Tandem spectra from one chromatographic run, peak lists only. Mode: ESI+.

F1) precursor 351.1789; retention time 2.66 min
• (351.182,100)
• (349.166,10)
• (332.122,7)
• (316.130,6)
• (293.136,7)
• (278.081,9)
• (254.115,9)
• (251.157,6)
• (250.150,11)
• (243.150,22)
• (202.109,10)
• (181.046,7)
• (179.070,8)
• (157.068,5)
• (151.039,7)
• (145.054,7)
• (143.093,17)
• (139.073,8)
• (123.117,10)
• (99.046,6)
• (85.104,8)
• (83.083,6)

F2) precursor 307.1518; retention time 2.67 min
• (307.153,100)
• (305.162,9)
• (305.102,7)
• (289.144,7)
• (274.077,3)
• (269.210,3)
• (266.066,3)
• (249.115,4)
• (205.159,3)
• (204.067,3)
• (202.106,3)
• (171.103,3)
• (169.083,3)
• (167.068,6)
• (165.096,3)
• (162.066,5)
• (159.073,4)
• (147.050,3)
• (137.068,3)
• (121.104,3)
• (85.068,3)
• (83.053,3)

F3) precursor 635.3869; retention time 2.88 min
• (635.388,100)
• (633.319,13)
• (395.160,11)
• (377.158,13)
• (365.190,12)
• (353.217,26)
• (351.180,41)
• (349.156,16)
• (337.162,27)
• (331.141,12)
• (327.197,11)
• (323.187,11)
• (323.150,17)
• (311.191,11)
• (309.168,19)
• (307.143,17)
• (305.130,13)
• (177.111,62)
• (175.100,21)
• (133.088,50)
• (133.070,14)
• (89.059,52)

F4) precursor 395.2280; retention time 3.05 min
• (393.231,21)
• (393.191,36)
• (283.160,8)
• (265.166,16)
• (263.127,7)
• (243.154,7)
• (236.117,7)
• (232.127,7)
• (221.140,17)
• (210.117,11)
• (199.081,8)
• (188.107,28)
• (183.063,8)
• (177.113,42)
• (175.120,8)
• (175.096,7)
• (166.092,32)
• (144.077,36)
• (133.087,43)
• (125.095,9)
• (122.064,7)
• (89.060,100)

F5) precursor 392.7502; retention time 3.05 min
• (391.212,23)
• (391.171,15)
• (384.235,37)
• (359.089,11)
• (349.166,8)
• (309.186,11)
• (262.156,17)
• (221.133,11)
• (199.129,26)
• (188.063,8)
• (183.110,11)
• (178.116,12)
• (177.113,49)
• (166.091,29)
• (155.100,28)
• (147.045,11)
• (144.076,27)
• (133.087,55)
• (132.100,10)
• (124.079,23)
• (123.046,11)
• (89.061,100)

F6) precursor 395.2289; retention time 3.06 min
• (393.226,37)
• (393.186,56)
• (384.227,16)
• (380.193,14)
• (379.207,27)
• (349.170,16)
• (277.182,13)
• (267.090,21)
• (263.150,13)
• (262.162,41)
• (254.142,24)
• (221.144,22)
• (210.144,13)
• (188.101,36)
• (177.114,33)
• (170.057,13)
• (166.086,35)
• (151.076,13)
• (144.079,21)
• (134.089,21)
• (133.085,41)
• (89.059,100)

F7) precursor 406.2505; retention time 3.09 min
• (404.197,16)
• (389.193,14)
• (359.116,14)
• (351.184,12)
• (251.102,12)
• (243.156,14)
• (239.150,14)
• (221.136,22)
• (208.137,15)
• (199.124,23)
• (180.071,21)
• (177.112,80)
• (169.082,13)
• (155.099,71)
• (149.062,16)
• (142.096,14)
• (133.085,100)
• (124.079,15)
• (102.067,17)
• (89.061,92)
• (87.046,12)
• (81.069,15)

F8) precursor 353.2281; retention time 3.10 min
• (353.231,100)
• (351.665,3)
• (351.213,23)
• (351.175,45)
• (337.138,4)
• (335.210,10)
• (335.175,4)
• (333.139,4)
• (311.093,4)
• (296.095,4)
• (293.158,4)
• (261.146,4)
• (257.209,4)
• (251.100,4)
• (245.088,4)
• (245.059,4)
• (238.128,4)
• (209.115,6)
• (155.071,5)
• (125.094,3)
• (112.084,4)
• (97.063,4)

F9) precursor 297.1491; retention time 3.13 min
• (297.150,100)
• (295.161,12)
• (280.138,15)
• (279.140,55)
• (267.089,4)
• (261.179,5)
• (261.129,13)
• (251.106,6)
• (238.094,9)
• (237.091,28)
• (224.078,9)
• (223.076,26)
• (221.100,4)
• (219.076,5)
• (213.091,6)
• (211.075,23)
• (203.084,6)
• (199.076,12)
• (183.083,5)
• (165.073,6)
• (121.039,5)
• (99.080,14)

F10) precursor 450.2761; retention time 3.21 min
• (450.270,9)
• (448.195,6)
• (431.245,5)
• (309.197,9)
• (265.165,6)
• (265.140,5)
• (243.151,9)
• (221.137,24)
• (199.125,28)
• (177.112,65)
• (175.095,7)
• (168.107,7)
• (155.100,31)
• (146.092,10)
• (134.089,15)
• (133.086,85)
• (124.083,9)
• (102.068,8)
• (90.065,6)
• (89.060,100)
• (87.042,7)
• (80.055,19)

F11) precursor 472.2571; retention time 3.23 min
• (472.257,100)
• (470.281,10)
• (470.247,5)
• (469.746,5)
• (469.279,22)
• (461.279,11)
• (313.142,10)
• (307.143,8)
• (295.133,16)
• (291.117,5)
• (254.144,9)
• (249.151,5)
• (232.143,9)
• (221.119,5)
• (215.112,7)
• (210.122,5)
• (166.091,9)
• (153.093,5)
• (151.039,6)
• (137.100,6)
• (133.087,18)
• (89.059,15)

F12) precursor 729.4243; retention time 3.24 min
• (729.423,100)
• (726.257,3)
• (704.584,3)
• (578.239,3)
• (503.126,3)
• (490.240,3)
• (439.232,3)
• (434.110,3)
• (421.184,3)
• (420.185,4)
• (405.185,3)
• (371.210,3)
• (367.218,8)
• (351.216,8)
• (351.170,3)
• (349.202,3)
• (336.183,3)
• (335.182,4)
• (197.115,3)
• (184.074,3)
• (163.108,3)
• (116.991,3)

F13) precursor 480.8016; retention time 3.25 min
• (479.233,46)
• (479.186,10)
• (478.247,13)
• (463.218,10)
• (348.187,11)
• (283.176,11)
• (281.155,20)
• (276.157,11)
• (243.151,15)
• (243.125,11)
• (221.134,20)
• (211.082,13)
• (210.123,17)
• (199.129,13)
• (188.099,33)
• (178.119,10)
• (177.112,81)
• (166.090,37)
• (155.104,10)
• (145.048,11)
• (133.085,67)
• (89.060,100)

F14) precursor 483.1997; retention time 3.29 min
• (483.198,100)
• (481.243,20)
• (481.190,12)
• (480.252,8)
• (466.253,6)
• (435.224,8)
• (423.252,7)
• (411.199,6)
• (390.159,7)
• (326.064,6)
• (309.169,7)
• (252.129,6)
• (249.107,6)
• (225.110,6)
• (221.152,6)
• (188.103,8)
• (144.080,8)
• (139.015,7)
• (137.064,6)
• (133.083,9)
• (123.045,12)
• (87.047,6)

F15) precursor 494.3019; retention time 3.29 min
• (492.256,11)
• (491.261,14)
• (478.256,7)
• (265.165,15)
• (243.148,8)
• (235.110,8)
• (221.139,35)
• (199.126,33)
• (188.103,11)
• (177.113,76)
• (168.108,9)
• (164.108,15)
• (155.098,44)
• (144.076,7)
• (143.106,7)
• (134.088,10)
• (133.087,100)
• (124.081,24)
• (102.067,38)
• (89.059,69)
• (87.046,7)
• (80.055,14)

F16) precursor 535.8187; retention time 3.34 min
• (535.817,82)
• (534.278,35)
• (533.263,34)
• (527.815,60)
• (527.306,100)
• (524.831,62)
• (481.291,32)
• (279.161,40)
• (276.162,33)
• (275.137,37)
• (251.155,31)
• (243.133,30)
• (232.129,55)
• (210.115,34)
• (188.108,45)
• (181.053,48)
• (177.115,98)
• (175.096,38)
• (166.091,30)
• (133.085,55)
• (89.060,34)
• (80.056,42)

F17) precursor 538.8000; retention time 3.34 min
• (538.798,100)
• (537.266,28)
• (536.293,13)
• (536.238,7)
• (535.820,18)
• (535.278,22)
• (528.315,8)
• (527.306,14)
• (513.786,7)
• (375.208,7)
• (369.138,7)
• (305.167,7)
• (293.134,6)
• (279.091,7)
• (210.119,11)
• (191.098,7)
• (184.068,12)
• (181.051,7)
• (167.098,7)
• (134.086,7)
• (133.084,13)
• (131.073,9)

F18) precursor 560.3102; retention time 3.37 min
• (560.310,100)
• (558.323,12)
• (557.834,16)
• (557.793,13)
• (557.309,17)
• (557.267,3)
• (550.331,3)
• (549.809,8)
• (549.319,8)
• (509.307,3)
• (489.286,4)
• (329.182,4)
• (276.157,5)
• (254.142,6)
• (249.129,3)
• (217.091,4)
• (215.855,4)
• (210.118,9)
• (183.098,5)
• (177.110,5)
• (133.085,10)
• (89.062,8)

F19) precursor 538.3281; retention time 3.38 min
• (536.291,26)
• (535.284,14)
• (519.330,10)
• (419.207,11)
• (309.174,14)
• (278.145,15)
• (269.141,14)
• (265.170,21)
• (243.150,11)
• (221.137,45)
• (210.102,9)
• (199.126,39)
• (177.112,94)
• (167.076,10)
• (159.116,10)
• (155.101,30)
• (133.084,76)
• (124.080,13)
• (117.097,10)
• (102.069,19)
• (90.065,20)
• (89.060,100)

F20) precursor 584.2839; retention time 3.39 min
• (584.284,43)
• (582.322,67)
• (582.253,8)
• (581.364,23)
• (581.299,13)
• (579.866,5)
• (533.313,9)
• (409.161,4)
• (315.109,6)
• (309.171,5)
• (305.150,5)
• (279.133,6)
• (264.122,5)
• (233.090,5)
• (231.051,4)
• (206.092,5)
• (195.087,7)
• (185.077,14)
• (184.072,100)
• (171.098,5)
• (137.060,4)
• (87.044,4)

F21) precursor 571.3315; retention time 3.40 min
• (569.324,17)
• (568.312,4)
• (509.266,4)
• (298.170,4)
• (287.088,4)
• (254.144,12)
• (243.153,4)
• (232.136,6)
• (221.138,8)
• (210.114,7)
• (199.126,5)
• (185.076,9)
• (184.073,100)
• (177.112,13)
• (166.090,7)
• (153.084,4)
• (144.082,5)
• (141.087,4)
• (133.087,17)
• (124.996,6)
• (89.061,8)
• (86.097,3)

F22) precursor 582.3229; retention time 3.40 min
• (582.322,100)
• (580.352,10)
• (579.836,15)
• (579.293,12)
• (571.333,13)
• (567.246,3)
• (478.203,3)
• (409.185,3)
• (349.201,3)
• (321.162,3)
• (267.152,3)
• (254.142,3)
• (232.146,4)
• (221.141,9)
• (188.104,8)
• (184.074,37)
• (177.115,6)
• (175.079,3)
• (147.078,3)
• (133.086,8)
• (127.077,3)
• (89.057,6)

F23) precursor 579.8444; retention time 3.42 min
• (579.843,100)
• (577.366,36)
• (577.282,23)
• (572.333,26)
• (571.831,52)
• (571.328,67)
• (568.861,39)
• (335.188,23)
• (276.158,24)
• (254.145,21)
• (210.129,25)
• (209.080,43)
• (199.127,21)
• (188.100,34)
• (184.073,71)
• (183.099,25)
• (177.114,64)
• (155.099,23)
• (153.023,21)
• (133.087,53)
• (131.069,22)
• (89.063,32)

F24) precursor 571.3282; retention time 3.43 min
• (569.328,30)
• (569.289,10)
• (569.205,6)
• (568.317,15)
• (553.336,8)
• (552.291,5)
• (483.169,7)
• (391.197,6)
• (359.144,12)
• (355.116,5)
• (349.198,6)
• (309.116,7)
• (283.099,5)
• (274.176,6)
• (185.075,10)
• (184.073,100)
• (178.118,6)
• (177.117,8)
• (166.092,8)
• (159.122,6)
• (125.094,6)
• (89.060,21)

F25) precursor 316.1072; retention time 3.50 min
• (316.105,100)
• (314.083,6)
• (281.157,10)
• (269.193,6)
• (259.091,19)
• (250.086,17)
• (241.078,10)
• (229.082,6)
• (225.088,7)
• (219.020,9)
• (211.080,10)
• (201.008,7)
• (197.069,6)
• (193.110,6)
• (191.043,6)
• (188.042,6)
• (187.068,6)
• (177.006,12)
• (159.063,8)
• (107.049,24)
• (98.973,7)
• (97.028,12)

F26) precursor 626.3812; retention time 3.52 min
• (624.029,29)
• (623.366,6)
• (623.308,5)
• (623.030,100)
• (622.025,9)
• (541.008,10)
• (476.983,5)
• (456.987,7)
• (299.170,5)
• (248.989,6)
• (247.932,8)
• (243.938,6)
• (243.152,11)
• (221.131,7)
• (209.083,6)
• (184.073,5)
• (178.113,5)
• (177.114,10)
• (151.037,9)
• (133.088,9)
• (95.051,6)
• (89.058,15)

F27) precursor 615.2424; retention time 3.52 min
• (615.244,100)
• (613.345,10)
• (612.335,10)
• (497.269,10)
• (486.172,6)
• (447.151,6)
• (437.257,7)
• (391.210,10)
• (349.193,7)
• (347.157,6)
• (335.099,11)
• (288.939,6)
• (237.085,8)
• (229.161,8)
• (221.144,6)
• (195.109,6)
• (181.050,11)
• (145.067,6)
• (144.075,8)
• (137.063,6)
• (135.114,6)
• (107.072,6)

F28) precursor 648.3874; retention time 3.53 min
• (646.404,40)
• (475.225,33)
• (463.230,30)
• (407.204,32)
• (367.125,31)
• (351.181,35)
• (303.103,36)
• (265.169,28)
• (249.152,26)
• (243.152,36)
• (222.140,41)
• (221.141,58)
• (199.124,97)
• (191.074,25)
• (184.076,26)
• (177.112,74)
• (152.079,26)
• (133.087,100)
• (131.072,51)
• (124.081,34)
• (102.069,43)
• (89.058,69)

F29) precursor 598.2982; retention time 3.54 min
• (598.301,59)
• (596.377,8)
• (596.340,6)
• (596.275,3)
• (595.353,16)
• (595.262,5)
• (429.148,3)
• (410.173,2)
• (398.211,2)
• (353.163,2)
• (351.207,4)
• (297.132,3)
• (283.165,3)
• (281.160,5)
• (235.102,2)
• (189.130,3)
• (185.075,6)
• (184.074,100)
• (184.027,3)
• (177.090,2)
• (149.097,3)
• (124.999,6)

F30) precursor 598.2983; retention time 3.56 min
• (598.298,69)
• (596.358,5)
• (596.311,2)
• (595.349,13)
• (577.334,1)
• (394.691,1)
• (359.132,1)
• (310.167,1)
• (308.169,1)
• (283.168,2)
• (265.142,1)
• (263.096,2)
• (186.074,2)
• (185.076,5)
• (184.073,100)
• (177.112,2)
• (166.091,2)
• (151.088,2)
• (137.059,1)
• (125.001,8)
• (89.063,1)
• (86.098,3)

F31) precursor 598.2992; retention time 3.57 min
• (598.299,76)
• (596.365,4)
• (596.322,8)
• (595.348,17)
• (595.266,3)
• (579.366,2)
• (410.192,3)
• (397.218,2)
• (353.190,2)
• (284.177,2)
• (283.161,3)
• (257.137,2)
• (233.113,2)
• (189.129,3)
• (186.080,3)
• (185.077,8)
• (184.074,100)
• (133.087,2)
• (125.000,6)
• (107.049,2)
• (101.056,2)
• (86.100,3)

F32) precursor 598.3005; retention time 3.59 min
• (598.298,68)
• (596.348,7)
• (596.277,9)
• (595.344,20)
• (578.342,3)
• (433.228,4)
• (394.071,3)
• (368.176,4)
• (368.149,3)
• (297.148,5)
• (283.169,3)
• (283.142,3)
• (279.116,5)
• (219.132,3)
• (205.088,3)
• (185.078,3)
• (184.075,100)
• (167.070,3)
• (133.090,3)
• (125.096,3)
• (124.999,3)
• (86.098,4)

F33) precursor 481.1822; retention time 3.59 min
• (481.184,100)
• (479.266,31)
• (479.214,11)
• (478.258,14)
• (423.229,7)
• (393.194,7)
• (363.209,7)
• (348.189,6)
• (319.135,10)
• (305.163,6)
• (284.173,9)
• (283.166,12)
• (245.141,7)
• (221.139,6)
• (210.114,9)
• (205.123,7)
• (197.119,7)
• (188.108,13)
• (161.134,7)
• (133.085,15)
• (97.063,6)
• (89.062,18)

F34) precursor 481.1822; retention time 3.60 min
• (481.186,100)
• (479.296,8)
• (479.258,16)
• (478.763,4)
• (478.252,8)
• (443.257,4)
• (348.102,4)
• (346.197,4)
• (319.123,6)
• (279.113,4)
• (232.129,4)
• (210.114,8)
• (195.112,4)
• (188.102,5)
• (177.115,7)
• (173.100,4)
• (165.052,4)
• (143.107,5)
• (121.102,4)
• (121.063,4)
• (107.051,4)
• (89.061,15)

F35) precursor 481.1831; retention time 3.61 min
• (481.184,100)
• (479.259,36)
• (479.220,12)
• (478.254,15)
• (463.279,4)
• (384.179,5)
• (323.177,4)
• (281.157,28)
• (225.111,5)
• (211.077,15)
• (210.118,6)
• (209.761,4)
• (199.121,7)
• (188.105,4)
• (177.112,16)
• (166.087,7)
• (146.094,7)
• (144.079,4)
• (133.087,20)
• (117.090,4)
• (102.067,7)
• (89.061,18)

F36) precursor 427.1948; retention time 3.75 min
• (427.196,100)
• (425.285,7)
• (425.215,94)
• (410.218,10)
• (393.225,9)
• (391.216,12)
• (391.184,6)
• (312.150,7)
• (291.187,7)
• (283.152,10)
• (240.114,7)
• (239.165,7)
• (219.138,10)
• (199.101,11)
• (190.077,8)
• (189.117,8)
• (185.140,8)
• (183.107,10)
• (177.103,8)
• (135.079,10)
• (111.079,10)
• (107.097,8)

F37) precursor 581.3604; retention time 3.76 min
• (581.354,86)
• (579.350,100)
• (579.319,69)
• (578.340,15)
• (578.290,11)
• (534.273,13)
• (463.261,18)
• (417.688,11)
• (407.195,17)
• (351.168,11)
• (349.201,16)
• (323.184,11)
• (254.145,16)
• (213.797,17)
• (210.114,13)
• (190.127,12)
• (184.073,24)
• (177.114,47)
• (166.101,24)
• (133.085,64)
• (127.116,12)
• (89.061,57)

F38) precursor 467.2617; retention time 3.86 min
• (467.259,100)
• (465.281,38)
• (465.249,76)
• (465.200,12)
• (464.292,10)
• (435.246,8)
• (397.185,8)
• (367.211,8)
• (351.165,11)
• (309.154,11)
• (263.081,21)
• (252.131,12)
• (251.126,52)
• (245.071,10)
• (219.087,8)
• (207.101,9)
• (189.108,11)
• (171.102,22)
• (166.090,11)
• (133.085,9)
• (123.079,7)
• (101.064,10)

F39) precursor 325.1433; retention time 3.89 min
• (325.147,100)
• (323.180,40)
• (323.147,42)
• (293.195,14)
• (291.201,16)
• (271.094,17)
• (249.078,16)
• (223.127,19)
• (221.090,25)
• (217.070,13)
• (205.117,15)
• (203.085,14)
• (197.083,16)
• (191.089,16)
• (178.058,18)
• (177.056,24)
• (161.130,15)
• (153.051,15)
• (137.063,20)
• (133.065,34)
• (81.071,18)
• (79.078,13)

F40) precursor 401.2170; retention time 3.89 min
• (401.220,100)
• (399.295,14)
• (399.214,13)
• (385.258,10)
• (370.175,8)
• (363.260,9)
• (345.201,10)
• (339.083,9)
• (330.113,8)
• (267.124,8)
• (227.122,17)
• (213.112,9)
• (177.056,11)
• (171.103,13)
• (169.045,7)
• (149.095,10)
• (127.112,8)
• (125.096,16)
• (121.100,10)
• (107.087,10)
• (95.049,14)
• (83.088,12)

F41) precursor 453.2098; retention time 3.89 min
• (453.212,86)
• (451.266,100)
• (450.291,3)
• (450.240,9)
• (433.251,7)
• (417.262,4)
• (415.243,4)
• (336.189,6)
• (335.179,18)
• (309.171,12)
• (277.146,4)
• (251.126,7)
• (235.095,8)
• (225.114,4)
• (209.076,6)
• (191.106,4)
• (183.103,4)
• (181.124,4)
• (143.066,4)
• (123.119,4)
• (119.086,4)
• (87.043,4)

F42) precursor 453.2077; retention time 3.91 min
• (453.210,97)
• (451.268,100)
• (450.287,5)
• (450.245,5)
• (434.262,6)
• (433.236,5)
• (418.268,5)
• (377.188,4)
• (349.195,5)
• (335.185,13)
• (301.110,4)
• (293.134,4)
• (209.119,5)
• (209.079,14)
• (165.088,4)
• (151.074,4)
• (147.080,4)
• (145.101,6)
• (133.100,6)
• (133.084,4)
• (125.095,5)
• (99.051,4)

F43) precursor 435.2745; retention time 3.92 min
• (435.270,100)
• (433.321,4)
• (433.255,29)
• (433.221,15)
• (399.245,3)
• (377.202,5)
• (319.157,5)
• (309.205,4)
• (249.146,6)
• (245.143,7)
• (235.150,3)
• (227.127,11)
• (219.043,3)
• (214.116,6)
• (213.115,3)
• (195.117,3)
• (191.067,3)
• (187.154,3)
• (185.124,3)
• (175.098,3)
• (145.100,4)
• (137.059,4)

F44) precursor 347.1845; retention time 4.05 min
• (347.183,100)
• (345.178,13)
• (318.124,8)
• (311.216,14)
• (285.183,15)
• (279.135,8)
• (266.126,8)
• (210.142,7)
• (209.126,10)
• (204.157,9)
• (196.102,8)
• (195.178,10)
• (195.138,15)
• (173.117,9)
• (169.126,9)
• (141.090,8)
• (137.095,7)
• (135.079,11)
• (132.069,7)
• (127.040,8)
• (123.116,7)
• (113.134,7)

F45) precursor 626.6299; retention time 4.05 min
• (624.827,11)
• (624.348,24)
• (624.034,65)
• (623.036,100)
• (622.005,16)
• (559.021,13)
• (541.005,17)
• (462.731,11)
• (457.002,10)
• (451.252,10)
• (415.976,11)
• (353.221,11)
• (351.961,11)
• (340.145,10)
• (283.175,13)
• (232.131,16)
• (221.144,11)
• (204.975,11)
• (191.126,11)
• (177.112,20)
• (133.088,35)
• (117.092,16)

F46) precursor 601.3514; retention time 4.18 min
• (599.326,7)
• (599.259,4)
• (598.373,3)
• (598.289,3)
• (547.370,2)
• (471.194,3)
• (284.171,29)
• (283.172,100)
• (212.139,3)
• (190.118,3)
• (189.127,11)
• (167.109,3)
• (166.095,2)
• (165.026,2)
• (147.082,4)
• (146.092,3)
• (133.066,5)
• (123.042,3)
• (110.065,2)
• (108.053,12)
• (107.050,36)
• (89.071,2)

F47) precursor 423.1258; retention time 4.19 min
• (421.248,67)
• (379.146,13)
• (377.253,13)
• (335.185,14)
• (300.142,18)
• (287.015,33)
• (286.020,17)
• (285.019,100)
• (271.059,18)
• (268.117,14)
• (267.112,16)
• (245.140,13)
• (229.166,13)
• (229.144,13)
• (157.011,18)
• (156.012,37)
• (139.113,35)
• (127.072,13)
• (123.116,14)
• (96.084,19)
• (95.086,16)
• (79.056,15)

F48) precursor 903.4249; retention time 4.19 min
• (903.424,10)
• (901.542,4)
• (535.324,3)
• (529.296,3)
• (507.252,4)
• (477.229,4)
• (473.179,4)
• (472.196,22)
• (471.193,100)
• (467.238,3)
• (465.213,3)
• (455.223,8)
• (449.181,5)
• (415.161,3)
• (319.105,5)
• (313.177,3)
• (301.091,12)
• (263.079,10)
• (245.068,8)
• (227.057,5)
• (209.048,4)
• (169.097,3)

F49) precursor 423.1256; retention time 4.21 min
• (423.126,58)
• (421.260,74)
• (421.189,13)
• (413.247,14)
• (405.224,14)
• (347.243,13)
• (329.108,13)
• (287.016,30)
• (285.022,100)
• (268.129,12)
• (247.096,15)
• (234.151,14)
• (233.075,16)
• (219.039,16)
• (213.108,13)
• (201.182,14)
• (159.118,14)
• (156.011,49)
• (153.104,13)
• (147.062,12)
• (144.087,14)
• (139.112,75)

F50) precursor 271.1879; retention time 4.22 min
• (271.189,100)
• (255.198,6)
• (250.151,5)
• (242.113,4)
• (240.081,4)
• (237.197,5)
• (237.024,4)
• (235.206,5)
• (227.112,5)
• (226.112,5)
• (207.092,7)
• (195.141,8)
• (178.089,7)
• (165.090,6)
• (158.062,8)
• (151.149,5)
• (149.093,6)
• (149.069,4)
• (147.012,4)
• (139.107,6)
• (137.098,10)
• (109.057,8)

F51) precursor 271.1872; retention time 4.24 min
• (271.188,100)
• (257.172,11)
• (245.105,7)
• (243.047,7)
• (219.146,11)
• (217.194,12)
• (207.055,8)
• (203.056,9)
• (199.112,8)
• (195.105,7)
• (193.071,7)
• (183.081,9)
• (175.123,8)
• (169.123,8)
• (152.985,11)
• (152.061,11)
• (149.131,7)
• (141.056,7)
• (116.987,7)
• (99.050,10)
• (97.096,10)
• (81.063,8)

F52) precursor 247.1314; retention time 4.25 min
• (247.129,100)
• (245.103,7)
• (237.090,6)
• (228.105,5)
• (223.109,11)
• (219.909,8)
• (219.053,5)
• (207.076,5)
• (202.074,8)
• (201.088,4)
• (200.073,6)
• (195.089,8)
• (184.068,8)
• (173.157,5)
• (171.112,6)
• (164.064,6)
• (160.064,8)
• (156.098,10)
• (141.992,7)
• (137.058,5)
• (123.082,6)
• (118.075,6)

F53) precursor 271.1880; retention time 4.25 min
• (271.189,100)
• (257.076,5)
• (255.166,9)
• (253.184,8)
• (253.138,6)
• (252.204,5)
• (251.199,5)
• (246.974,5)
• (215.059,7)
• (207.088,6)
• (195.142,5)
• (167.071,5)
• (165.158,5)
• (161.087,8)
• (156.013,5)
• (152.063,6)
• (151.112,8)
• (133.056,5)
• (125.096,6)
• (123.080,5)
• (109.102,7)
• (107.089,8)

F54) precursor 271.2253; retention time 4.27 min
• (227.090,46)
• (224.104,50)
• (219.135,39)
• (217.195,48)
• (196.086,59)
• (189.082,100)
• (181.056,50)
• (179.086,39)
• (165.122,43)
• (162.100,44)
• (161.131,39)
• (153.023,43)
• (149.134,37)
• (145.059,61)
• (141.121,67)
• (139.076,39)
• (126.101,44)
• (123.124,63)
• (121.103,48)
• (109.063,46)
• (99.043,65)
• (93.068,44)

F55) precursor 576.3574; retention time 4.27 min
• (574.307,82)
• (573.354,100)
• (573.289,91)
• (561.311,52)
• (557.323,53)
• (541.299,53)
• (521.329,60)
• (493.239,66)
• (459.234,71)
• (431.252,52)
• (387.246,74)
• (385.213,54)
• (355.219,53)
• (351.218,56)
• (293.136,51)
• (279.159,84)
• (267.159,64)
• (247.132,56)
• (245.147,61)
• (187.097,55)
• (177.108,78)
• (163.045,60)

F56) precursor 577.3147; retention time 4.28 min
• (575.319,100)
• (574.315,28)
• (561.354,40)
• (559.312,21)
• (557.304,36)
• (463.267,33)
• (443.242,22)
• (415.199,23)
• (387.216,36)
• (371.177,23)
• (363.220,27)
• (305.167,21)
• (305.128,29)
• (283.157,21)
• (269.072,22)
• (268.157,24)
• (249.139,21)
• (231.126,31)
• (228.122,23)
• (167.106,23)
• (133.082,42)
• (125.098,32)

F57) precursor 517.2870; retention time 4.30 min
• (515.345,38)
• (515.295,64)
• (515.261,100)
• (501.295,50)
• (499.260,30)
• (498.350,40)
• (483.259,40)
• (439.257,26)
• (435.277,30)
• (405.243,36)
• (357.271,27)
• (356.181,28)
• (320.153,26)
• (312.104,32)
• (194.068,27)
• (189.104,40)
• (187.102,31)
• (186.084,26)
• (159.106,36)
• (119.087,51)
• (113.060,29)
• (109.102,42)

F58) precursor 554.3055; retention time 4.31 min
• (554.300,45)
• (552.334,47)
• (551.317,57)
• (533.311,20)
• (519.318,15)
• (401.256,18)
• (401.209,18)
• (335.178,16)
• (267.164,13)
• (245.140,15)
• (237.796,13)
• (227.165,19)
• (213.115,15)
• (195.065,16)
• (185.070,14)
• (184.073,100)
• (183.099,20)
• (155.111,15)
• (153.132,13)
• (143.111,16)
• (119.083,16)
• (99.048,12)

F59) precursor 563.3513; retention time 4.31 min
• (563.352,100)
• (561.313,65)
• (560.991,12)
• (560.319,11)
• (545.351,11)
• (461.284,9)
• (450.220,10)
• (447.190,11)
• (388.239,16)
• (387.232,15)
• (375.156,10)
• (307.124,9)
• (290.164,12)
• (288.787,11)
• (265.141,15)
• (251.125,14)
• (241.185,13)
• (187.109,10)
• (180.091,10)
• (157.104,12)
• (133.085,10)
• (125.096,15)

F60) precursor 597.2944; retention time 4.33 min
• (595.340,100)
• (595.283,34)
• (594.842,12)
• (594.811,13)
• (594.335,89)
• (594.263,12)
• (579.272,17)
• (563.329,19)
• (545.320,15)
• (537.306,15)
• (488.739,14)
• (403.200,20)
• (397.218,12)
• (395.202,18)
• (389.199,13)
• (381.154,13)
• (379.208,12)
• (247.096,15)
• (191.180,12)
• (177.109,13)
• (175.082,14)
• (155.111,12)

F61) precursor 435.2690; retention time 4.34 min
• (435.268,100)
• (433.255,24)
• (433.224,17)
• (417.242,4)
• (415.234,2)
• (399.204,4)
• (391.738,2)
• (337.255,2)
• (315.148,3)
• (299.146,3)
• (272.142,2)
• (247.142,2)
• (243.058,3)
• (234.125,2)
• (230.122,2)
• (228.128,2)
• (224.109,3)
• (218.098,2)
• (164.087,3)
• (136.124,2)
• (111.079,2)
• (109.092,2)

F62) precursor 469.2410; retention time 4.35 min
• (469.244,100)
• (467.293,14)
• (467.246,46)
• (466.266,11)
• (466.217,12)
• (453.259,15)
• (451.253,17)
• (435.350,13)
• (433.255,11)
• (267.089,12)
• (249.187,12)
• (239.152,12)
• (234.120,25)
• (227.171,16)
• (209.118,14)
• (189.129,16)
• (175.086,13)
• (135.087,11)
• (133.089,13)
• (123.042,18)
• (119.090,11)
• (80.022,12)

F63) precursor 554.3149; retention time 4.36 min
• (554.310,100)
• (552.317,42)
• (551.321,64)
• (551.285,43)
• (551.222,11)
• (537.265,10)
• (525.193,12)
• (501.316,10)
• (437.219,12)
• (301.223,13)
• (267.154,11)
• (192.117,10)
• (187.145,10)
• (185.075,11)
• (184.120,13)
• (184.073,69)
• (175.117,10)
• (167.068,11)
• (165.093,11)
• (133.087,19)
• (99.043,19)
• (95.082,17)
